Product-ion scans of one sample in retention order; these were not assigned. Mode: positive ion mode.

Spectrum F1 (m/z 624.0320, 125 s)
strong (>30%): 622.0284
medium (5-30%): 540.0055
weak (<5%): 393.9691 415.9718 455.9848 475.9921 477.9861 558.0145 624.0333

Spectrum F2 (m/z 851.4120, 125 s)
strong (>30%): 244.1647 346.1258 491.1713 851.4091
medium (5-30%): 129.0988 130.0877 158.0972 227.1321 230.0426 231.1105 233.1523 245.0746 245.1689 265.1191 328.1122 347.1274 350.1311 370.0854 404.1483 404.9770 455.5380 463.1739 464.2061 474.1555 492.1761 509.1869 510.1906 518.0114 556.0504 573.4024 581.2570 590.2433 608.2610 622.0114 662.7878 746.8615

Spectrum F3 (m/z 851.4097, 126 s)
strong (>30%): 244.1641 328.1135 346.1246 491.1772 851.4086
medium (5-30%): 136.0734 147.1105 217.0888 229.0872 230.0402 231.1099 245.0779 245.1662 302.0913 343.2451 347.1323 348.1305 364.1838 457.1068 464.1799 465.1622 492.1746 506.2891 509.1800 510.1894 538.2214 580.2507 590.2451 595.7625 608.2576 609.2532 641.3018 651.2437 692.2152 833.3320 834.4010

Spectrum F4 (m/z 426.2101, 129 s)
strong (>30%): 136.0746 147.1125 217.0811 237.1224 244.1643
medium (5-30%): 102.0538 129.1014 130.0858 136.0385 139.0479 154.0482 157.0591 172.0595 181.0608 199.0690 226.1544 227.1408 235.1423 238.1254 245.0765 245.1662 265.1169 310.1014 330.1436 343.2328
weak (<5%): 98.0224 126.0556 133.0620 137.0747 140.0677 167.0793 197.1279 202.0848 219.1139 328.1120 346.1214

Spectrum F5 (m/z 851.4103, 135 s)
strong (>30%): 244.1646 328.1135 346.1227 491.1771 851.4089
medium (5-30%): 129.1015 132.1016 136.0738 226.1549 231.1714 237.1217 245.0742 245.1664 301.1225 329.1154 343.2326 347.1218 404.1455 463.1675 481.1908 492.1853 509.1860 510.1886 580.2640 608.2589
weak (<5%): 147.1107 171.1431 204.0842 215.1373 217.0808 246.0784 248.1136 300.1226 302.1010 464.1777 581.2726

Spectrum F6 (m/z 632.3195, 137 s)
strong (>30%): 102.0522 129.1008 155.0813 173.0918 201.0884 212.1059 226.1158 229.1483 240.0998 242.1480 244.1297 258.1116 260.1587 329.1443 345.1759 355.1671 372.1852 373.1692 390.2008 430.1880 630.3860
medium (5-30%): 101.0513 116.0737 156.0793 175.1185 215.1380 243.1431 296.1357 359.2076 365.1288 416.1661 445.2269 487.1953 501.2422 588.3246 614.3048

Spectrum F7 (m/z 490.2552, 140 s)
strong (>30%): 102.0542 110.0694 120.0790 129.1004 130.0820 173.0899 187.1054 201.0857 215.1343 237.1322 286.1286
medium (5-30%): 111.0422 119.0896 144.0594 155.0803 156.0819 166.0585 168.0642 171.1109 173.1263 183.0738 185.0476 199.1056 201.1240 202.1062 214.1497 226.1273 236.1187 240.1350 253.0892 258.1040 272.1364 325.0612 328.1592 443.2333 485.2286

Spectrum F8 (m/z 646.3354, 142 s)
strong (>30%): 200.1390 231.1320 297.1521 398.2033 416.2064
medium (5-30%): 101.0678 130.0823 136.0745 138.0507 143.1127 147.1072 171.0739 182.1280 183.1126 201.1285 210.1270 213.1179 228.1343 245.1146 282.1301 295.1330 315.1610 332.1784 371.1870 376.1210 380.1941 381.1816 383.1936 408.1916 417.2106 428.1998 459.2053 567.2762 605.7872 644.0182 646.3384

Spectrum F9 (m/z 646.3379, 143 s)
strong (>30%): 200.1391 231.1332 297.1560 380.1909 398.2039
medium (5-30%): 101.0686 143.0781 155.1179 171.0742 171.1128 183.1104 186.0879 211.1066 213.1291 216.1523 217.0802 228.1304 229.1331 232.1348 244.1368 252.0994 258.1475 270.1458 279.1515 298.1391 332.1760 362.1814 363.1716 381.1762 416.2052 427.2224 439.2260 462.2062 610.2284 628.3415 644.3141

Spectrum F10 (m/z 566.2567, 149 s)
strong (>30%): 110.0718 156.0749 167.0907 201.0862 224.1160 226.1245 323.1970 365.1931 446.2348
medium (5-30%): 132.0713 152.0462 155.0780 184.1149 199.0976 201.1207 212.1445 230.1467 240.1326 244.1651 248.1230 252.1117 254.1546 296.1632 304.1355 350.2060 359.1975 380.1510 401.1884 415.1449 421.6888 422.2123 469.2100 493.2540 556.2595 559.7606 560.2826

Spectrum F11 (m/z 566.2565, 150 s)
strong (>30%): 110.0714 136.0745 201.0856
medium (5-30%): 102.0537 127.0444 141.0607 151.0856 168.0575 173.0907 198.1226 217.0716 219.0934 224.1121 239.1142 242.1138 252.1063 258.1082 277.1936 313.1261 323.1989 330.1586 332.1158 337.1964 352.1754 371.1624 377.1853 379.1755 389.2294 394.1383 404.1624 422.2056 452.1868 466.2566 493.2573 547.2188 559.7529

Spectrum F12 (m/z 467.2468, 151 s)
strong (>30%): 467.2488
medium (5-30%): 110.0706 116.0688 120.0786 129.1013 136.0729 156.0780 159.1122 169.0932 175.1176 186.0880 191.0839 192.1182 197.1251 209.0931 209.1399 217.0942 229.1176 252.1691 253.0916 296.1587 312.1530 318.2139 320.1924 336.2347 337.1673 362.2051 363.2032 364.2186 380.2172 381.2163 381.2491 423.2613 425.2365 426.2453 449.2442

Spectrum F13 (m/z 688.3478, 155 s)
strong (>30%): 147.1147 200.1364 218.1486 229.0804 245.0759 358.1241 688.3500
medium (5-30%): 110.0679 111.0443 129.0990 144.0667 155.0798 198.0833 202.0882 217.1217 242.1509 243.1273 246.0800 256.0905 272.1339 300.1547 330.1265 331.2360 332.2392 340.1076 359.1281 360.1117 365.1794 368.2044 371.1852 377.1833 471.2082 501.7709 511.2845 542.2366 686.3566

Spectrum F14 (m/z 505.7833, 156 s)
strong (>30%): 127.0855 129.1019 136.0743 141.1044 155.0820 157.0968 169.0961 173.1280 185.0899 212.1022 226.1201 257.1573 258.1422 275.1667 283.1408 284.1397 298.1772 340.1569 388.2479 427.7371 428.2404 456.2477
medium (5-30%): 130.0855 143.1185 147.1135 167.0806 187.1048 231.0890 242.1512 255.1454 265.0826 280.1645 295.1412 353.1383 394.2084 475.2825

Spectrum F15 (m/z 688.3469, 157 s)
strong (>30%): 218.1501 229.0819 245.0762 358.1239 688.3502
medium (5-30%): 102.0533 114.0525 127.0871 129.1015 147.1134 187.0786 202.0837 215.1416 216.1370 217.0761 217.1217 219.1475 230.0726 242.1015 242.1494 243.1380 246.0732 248.1168 298.1373 330.1385 331.2321 359.1305 420.1848 469.1466 471.2083 472.2079 524.2408 686.2455 686.2856 686.3658 686.4002

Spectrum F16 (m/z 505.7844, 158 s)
strong (>30%): 127.0853 129.1010 130.0848 141.1013 147.1129 155.0806 157.0962 167.0805 169.0966 185.0911 212.1027 226.1173 240.1347 242.1494 254.1486 257.1588 258.1450 275.1709 280.1649 281.1243 283.1396 295.1384 340.1599 388.2532 426.2324 427.7390 428.2371 456.2478
medium (5-30%): 173.1276 195.0763 237.0872 298.1763 315.2022 323.1359 394.2063 475.2852

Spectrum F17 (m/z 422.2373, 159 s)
strong (>30%): 104.0501 110.0724 120.0797 129.1010 130.0873 136.0773 141.0645 141.1003 143.0809 147.1161 155.0793 159.0761 159.0934 167.0835 169.1005 171.0732 182.0814 187.1037 191.0853 195.0773 207.1172 213.0873 215.1378 219.0755 255.1445 272.1685 293.1535 294.1626 315.1770
medium (5-30%): 144.0809 158.0965 173.1271 183.1173 228.1010 240.0927 265.0836

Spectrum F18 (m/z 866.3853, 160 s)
strong (>30%): 329.1447 866.3840
medium (5-30%): 101.0654 130.0848 147.1152 173.0894 182.0916 213.1013 240.0962 258.1083 259.1119 262.1418 263.0988 304.1348 311.1240 330.1461 409.2061 410.2154 440.1770 458.1874 459.1909 476.2063 538.2513 539.2470 609.2839 628.2753 730.2751 764.2637 848.3660 864.4033 864.4259
weak (<5%): 201.0867 392.1618 508.4758 641.3880 850.3788

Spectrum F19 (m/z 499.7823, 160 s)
strong (>30%): 102.0516 110.0704 119.0440 120.0801 129.0653 129.1019 130.0834 136.0747 141.1036 143.0803 147.1111 169.0974 171.1097 175.1176 184.0762 187.1065 187.1443 189.0857 199.1016 215.1407 216.1025 216.1310 217.1165 225.1232 226.1159 241.1246 243.1343 257.1572 258.1439 269.1615 273.1188 296.1398 302.1017 415.2352 441.2017 466.2162

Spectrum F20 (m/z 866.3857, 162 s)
strong (>30%): 866.3867
medium (5-30%): 110.0671 129.0607 129.1000 136.0452 168.0643 200.0969 217.0747 240.0960 247.1671 258.1073 262.1355 263.0969 266.1130 284.1137 304.0829 312.1194 329.1392 365.1481 409.2033 410.2150 418.1801 425.1767 429.1678 458.1815 459.1806 523.2706 538.2479 609.2829 610.2910 636.9153 765.8439 828.2850 850.1413 862.3769 864.4139

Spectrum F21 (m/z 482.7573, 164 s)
strong (>30%): 110.0696 136.0751 169.0983 223.1071 319.1977
medium (5-30%): 112.0849 127.0859 129.1014 130.0871 137.0789 141.1006 147.0748 173.0893 173.1270 175.1200 187.1391 195.0760 199.1787 200.1431 212.0999 215.1394 218.1512 227.1241 229.1222 234.0937 239.1118 247.1403 252.1383 255.1057 261.0862 270.1447 278.1160 290.1582 381.1362 383.1797 393.1886

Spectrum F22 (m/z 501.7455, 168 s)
strong (>30%): 129.1001 147.0764 185.1277 199.0681 217.0810 232.1343 244.0956 245.0746 315.1289
medium (5-30%): 102.0562 110.0700 154.0514 157.0976 157.1317 159.0778 171.1138 172.0573 173.1265 175.1190 181.0596 183.1140 186.1281 187.0712 196.1422 200.1062 201.1221 214.1541 215.1149 215.1348 218.0840 242.1473 252.1118 258.1093 297.1148 344.1558 416.2599

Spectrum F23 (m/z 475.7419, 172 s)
strong (>30%): 101.0696 115.0874 120.0814 121.0853 129.0691 129.1021 136.0773 141.0627 141.1027 146.0605 147.1143 155.0836 167.0792 169.0986 171.1139 173.1265 175.1196 181.0571 181.0932 186.0827 197.1302 201.1244 226.1503 229.1179 235.1108 237.1219 244.0870 244.1647 245.0772 328.1121 346.1275 368.1219
medium (5-30%): 116.0686 217.0794 272.1359 456.2501

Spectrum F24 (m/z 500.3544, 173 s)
strong (>30%): 110.0706 115.0498 115.0863 129.1035 136.0747 147.0726 155.0802 159.0862 169.0989 169.1325 171.1125 172.1100 173.0902 173.1245 175.1201 181.0622 186.1219 197.1265 198.1234 201.0839 201.1261 203.1025 211.1397 214.1548 215.1367 217.0781 226.1180 231.1003 235.1185 240.1276 245.0759 249.1021 260.1615 309.1676 358.1337 497.3085

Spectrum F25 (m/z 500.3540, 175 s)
strong (>30%): 101.0714 102.0544 110.0694 116.0690 120.0796 129.0670 129.1015 136.0754 141.1042 145.0923 147.1135 155.0786 167.1180 169.0964 173.0915 173.1280 175.1177 183.1484 189.0863 198.1224 201.0854 201.1230 203.1030 211.1449 215.1381 226.1207 227.1032 235.1170 243.1352 258.1463 272.1779 276.1551 313.1236 430.1819 497.3055 498.3108

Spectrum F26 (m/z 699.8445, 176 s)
strong (>30%): 229.1537
medium (5-30%): 110.0689 129.1015 171.0737 230.1567 300.1172 357.2484 699.8447
weak (<5%): 116.0687 130.1046 143.0783 161.0923 173.0923 183.1498 189.0859 226.1178 231.1583 242.1861 252.1112 258.1466 318.1307 332.1024 399.1670 427.1593 438.1705 512.2473 540.2335 541.2811 606.2999 613.2708 640.2608 643.3052 654.2435 668.3335 690.8471 691.3339

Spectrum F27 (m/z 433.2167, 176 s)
strong (>30%): 110.0705 126.0546 129.1011 173.0928 189.0865 201.0857 229.1541 235.0837 253.0968
medium (5-30%): 102.0533 104.0504 111.0725 120.0794 130.0851 136.0776 138.0541 147.0744 147.1104 154.0500 158.0922 173.1261 175.1192 183.1122 185.0911 201.1234 215.1357 217.0807 221.1243 224.1134 230.1582 245.0773 258.1460 260.1153 323.1436 367.1416 368.1299

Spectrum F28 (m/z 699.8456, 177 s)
strong (>30%): 229.1539
medium (5-30%): 110.0702 129.1014 230.1562 300.1200 640.2693 699.8447
weak (<5%): 116.0675 130.1040 161.0894 173.1281 183.1490 189.0857 215.1356 226.1518 244.0907 252.1113 255.1453 288.1207 318.1309 357.2487 409.1425 427.1548 454.1527 456.1820 458.1837 503.2103 522.2278 541.2628 551.2374 585.7699 594.2446 595.2452 605.8099 612.2747 668.3262

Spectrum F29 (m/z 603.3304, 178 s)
strong (>30%): 187.1434 215.1382 229.1195
medium (5-30%): 101.0688 113.0723 129.1023 136.0740 141.0993 147.1108 155.0805 159.1098 183.0748 184.0738 187.0710 187.1067 188.1458 197.1266 200.1375 201.0838 201.1226 210.1205 213.0846 214.1138 216.1398 217.0786 229.1519 231.0980 240.1359 272.1222 300.1562 314.2060 373.2033 383.2021 442.2750 514.2784 570.2556

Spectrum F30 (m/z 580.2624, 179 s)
strong (>30%): 120.0793 187.0687 219.1480 334.1370
medium (5-30%): 110.0691 121.0828 129.1026 130.0845 136.0743 143.1165 155.0792 159.0773 167.0819 171.0789 173.1261 187.1086 201.1208 213.1211 216.0945 217.0862 229.1508 235.1046 244.1235 247.1346 248.1267 248.1471 261.0885 263.0983 288.1306 304.1321 306.1416 362.1589 372.1639 390.1621 405.2145 578.2844

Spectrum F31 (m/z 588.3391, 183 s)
strong (>30%): 129.1011 187.1062 187.1453 226.1178
medium (5-30%): 112.0386 127.0833 136.0713 141.0654 169.1306 188.1098 197.1241 198.1239 201.1248 213.0854 215.1419 217.0815 226.1509 231.0990 245.0739 258.1112 308.1527 314.2142 337.1432 354.1726 377.2061 383.2299 397.2316 404.6811 409.2081 423.2327 451.2202 495.2852 553.3229 568.3423 579.3146 585.2651

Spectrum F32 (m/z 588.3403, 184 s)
strong (>30%): 129.1017 187.1062 187.1432 226.1178
medium (5-30%): 136.0752 138.0922 141.0674 155.0807 169.0978 169.1321 181.0934 198.1268 201.1224 213.1206 215.1398 217.0807 227.1189 230.1132 242.1415 245.0800 245.1137 323.1729 325.1956 326.1751 329.1875 372.1768 422.2411 445.7529 454.2625 495.2819 565.2957 568.3383 569.3436 579.3281 586.2469 586.3232

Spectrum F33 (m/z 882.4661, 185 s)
strong (>30%): 444.2434 882.4653
medium (5-30%): 147.0784 167.0815 169.0941 213.1203 226.1217 260.1577 261.1594 280.1678 281.1255 298.1750 325.1925 383.1538 394.2077 396.2126 422.2008 426.2370 439.2285 440.2266 445.2477 509.2626 519.2468 558.2864 563.2652 580.2974 588.2686 606.2994 623.3212 624.3131 718.3893 726.3760 736.3923 737.4031 738.4196 880.4542

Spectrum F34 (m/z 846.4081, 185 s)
strong (>30%): 229.1544 514.2852 618.2708 658.2602 846.4154
medium (5-30%): 189.1210 241.1336 245.0761 258.1122 268.1282 286.1393 298.1370 315.1254 316.1840 325.1476 333.1376 343.1606 344.1445 375.1481 385.1684 412.1762 429.2019 430.1961 582.2472 583.2449 587.2304 590.2767 600.2577 601.2515 602.3130 659.2612 661.3289 771.3544 829.4313 843.4839 844.4526

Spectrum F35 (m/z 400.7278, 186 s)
strong (>30%): 110.0698 115.0894 116.0683 120.0797 122.0706 126.0548 129.1021 130.0862 136.0778 143.1166 147.1121 153.0622 155.0803 157.1314 158.0921 159.0890 170.0905 171.0772 171.1117 173.1274 175.1180 183.1110 183.1494 185.0905 187.1064 195.1068 198.0848 201.1231 207.1143 229.1241 235.1220 244.0973 260.1989 279.1317 295.1034 326.1707

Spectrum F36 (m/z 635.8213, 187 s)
strong (>30%): 130.0844 141.0658 147.1124 169.0610 172.0703 183.1525 186.0867 201.1205 243.1100 260.1950 295.1042 326.1690 375.2241 413.2050 585.3563
medium (5-30%): 129.0995 136.0727 158.0936 159.0941 185.0925 211.1430 215.1392 245.0750 252.0664 261.2000 286.1147 330.1395 340.1269 358.1582 366.1039 376.2260 392.1218 411.2604 586.3629 618.8002 619.3008

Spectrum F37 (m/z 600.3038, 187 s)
strong (>30%): 120.0792 129.1015 130.0837 144.0761 147.1119 157.1321 172.0719 183.1484 185.0903 187.1076 197.1278 199.1071 209.0882 215.1400 224.0658 227.1046 229.1158 243.1074 244.0932 260.1942 269.0886 313.1521 319.1742 326.1679 339.1607 352.1968 362.1322 375.2219 413.2055 585.3534 597.6297
medium (5-30%): 155.0799 184.0708 212.0660 226.0829 582.7991

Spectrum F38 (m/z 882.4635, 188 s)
strong (>30%): 422.2032 444.2450 882.4601
medium (5-30%): 136.0739 187.1059 204.0869 211.1039 226.1199 231.0967 280.1590 283.1465 284.1343 294.1818 313.1483 340.1628 341.1885 353.1506 394.2050 401.1636 403.1699 431.2213 439.2274 440.2177 445.2458 469.2455 473.2182 509.2708 516.2477 553.1611 558.2942 637.3322 726.3706 727.3792 736.3949 849.3939 880.4266

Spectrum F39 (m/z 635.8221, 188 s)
strong (>30%): 120.0809 147.1126 186.0874 235.1070 260.1960 326.1690 375.2233 585.3594
medium (5-30%): 129.1005 130.0856 141.0665 157.0942 169.0610 175.0874 201.1220 216.0988 217.0859 226.0797 236.1089 243.1095 261.2003 263.1013 295.1016 315.1625 327.1721 333.1763 340.1272 407.1799 413.2039 437.1378 444.2081 454.1666 477.1361 488.3071 574.3164 586.3611

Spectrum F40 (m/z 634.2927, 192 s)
strong (>30%): 120.0794 204.1333 215.1383 235.1065
medium (5-30%): 110.0695 129.0630 129.1014 130.0849 144.0660 147.1117 158.0949 169.0616 169.0931 172.0641 183.1505 186.0882 201.1235 216.0963 217.0871 226.1219 236.1080 249.1242 256.0939 259.0952 260.1933 263.1011 301.1030 315.1632 319.1215 326.1692 333.1701 421.1717 430.1462 444.2030 461.2263 632.2861

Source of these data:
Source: Mus musculus
Instrument: maXis
Preparation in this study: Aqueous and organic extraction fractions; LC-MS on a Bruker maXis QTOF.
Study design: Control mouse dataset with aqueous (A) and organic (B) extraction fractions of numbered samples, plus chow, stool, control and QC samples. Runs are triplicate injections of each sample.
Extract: aqueous
Title: Mouse dataset
